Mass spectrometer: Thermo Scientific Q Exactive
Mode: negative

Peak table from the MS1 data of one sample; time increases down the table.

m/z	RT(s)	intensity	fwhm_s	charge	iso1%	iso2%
164.004	552	4.5e5	4	-	-	-
164.137	552	3.8e5	3	-	-	-
103.040	552	3.4e5	26	-	-	-
200.023	552	2.7e5	21	-	-	-
168.066	552	2.7e5	22	-	-	-
202.025	552	2.5e5	30	-	-	-
215.014	552	1.5e5	14	-	-	-
351.085	552	1.1e5	7	-	-	-
124.984	553	2.8e5	24	-	-	-
350.084	553	6.6e5	9	-	-	-
106.041	553	2.8e5	3	-	-	-
95.025	553	1.3e5	94	-	-	-
269.126	553	1.2e5	9	-	-	-
203.023	553	3.0e5	35	-	-	-
134.047	554	5.3e5	48	-	-	-
74.024	554	4.5e5	2	-	-	-
190.036	554	2.2e5	14	-	-	-
111.009	554	1.3e5	30	-	-	-
164.140	554	3.5e5	4	-	-	-
226.012	554	2.8e5	27	-	-	-
102.019	554	2.3e5	9	-	-	-
199.055	555	2.3e5	9	-	-	-
422.021	555	1.1e5	11	-	-	-
92.975	555	2.3e5	63	-	-	-
142.998	555	3.4e5	39	-	-	-
74.024	555	3.3e5	5	-	-	-
173.009	555	2.2e5	23	-	-	-
196.061	555	4.7e5	11	1	13	-
253.031	555	1.8e5	8	-	-	-
173.082	556	4.6e5	8	-	-	-
317.048	556	3.1e5	8	-	-	-
123.902	556	2.2e5	44	-	-	-
103.003	556	1.6e5	30	-	-	-
217.083	556	1.5e5	8	-	-	-
344.098	556	4.7e5	8	1	21	-
88.004	556	2.6e5	11	-	-	-
259.120	556	1.8e5	7	-	-	-
294.094	556	1.8e5	9	-	-	-
687.132	556	1.7e5	5	1	31	-
286.141	556	1.5e5	7	-	-	-
139.051	557	3.1e5	7	-	-	-
279.094	557	2.9e5	9	-	-	-
111.020	557	2.3e5	3	-	-	-
313.086	557	1.8e5	9	-	-	-
149.045	557	1.2e5	8	-	-	-
206.030	557	1.2e5	8	-	-	-
82.030	557	1.2e5	8	-	-	-
145.061	557	1.1e5	8	-	-	-
221.066	557	3.1e5	7	-	-	-
105.019	557	2.6e5	8	-	-	-
145.025	557	1.9e5	7	-	-	-
237.205	557	1.6e5	9	-	-	-
177.040	557	1.6e5	9	-	-	-
320.062	557	1.5e5	6	-	-	-
261.028	557	5.2e5	8	-	-	-
99.045	557	2.8e5	7	-	-	-
147.049	557	2.4e5	7	-	-	-
342.083	557	2.1e5	8	-	-	-
337.247	557	1.5e5	7	-	-	-
159.066	557	1.3e5	23	-	-	-
126.019	558	4.1e5	11	-	-	-
173.093	558	3.6e5	9	-	-	-
336.840	558	1.3e5	5	-	-	-
158.020	558	3.7e5	8	-	-	-
306.040	558	3.5e5	7	-	-	-
196.072	558	2.9e5	8	-	-	-
215.066	558	1.8e5	16	-	-	-
527.133	558	1.8e5	7	-	-	-
419.047	558	1.6e5	8	-	-	-
114.019	558	1.3e5	17	-	-	-
147.045	558	8.5e5	3	-	-	-
698.122	558	4.9e5	6	1	27	-
676.099	558	4.6e5	6	1	27	-
359.026	558	1.6e5	8	-	-	-
96.960	558	1.6e5	24	-	-	-
319.094	558	1.5e5	8	-	-	-
597.124	558	1.4e5	7	-	-	-
131.035	558	1.4e5	12	-	-	-
78.959	558	1.2e5	2	-	-	-
598.169	558	1.2e5	6	-	-	-
350.109	559	5.7e5	10	1	17	-
101.061	559	4.1e5	9	-	-	-
575.142	559	4.1e5	6	-	-	-
171.066	559	2.0e5	9	-	-	-
333.043	559	1.6e5	5	-	-	-
238.089	559	1.4e5	7	-	-	-
250.068	559	2.4e5	8	-	-	-
181.029	559	2.3e5	8	-	-	-
475.190	559	1.5e5	5	-	-	-
197.082	559	1.3e5	7	-	-	-
135.030	559	5.5e5	19	-	-	-
71.013	559	1.6e5	39	-	-	-
112.040	560	3.6e5	5	-	-	-
145.050	560	2.8e5	11	-	-	-
259.073	560	1.2e5	8	-	-	-
436.969	560	5.1e5	6	-	-	-
115.076	560	4.4e5	10	-	-	-
165.019	560	3.8e5	8	1	11	-
199.969	560	4.9e5	9	-	-	-
187.097	560	3.1e5	7	-	-	-
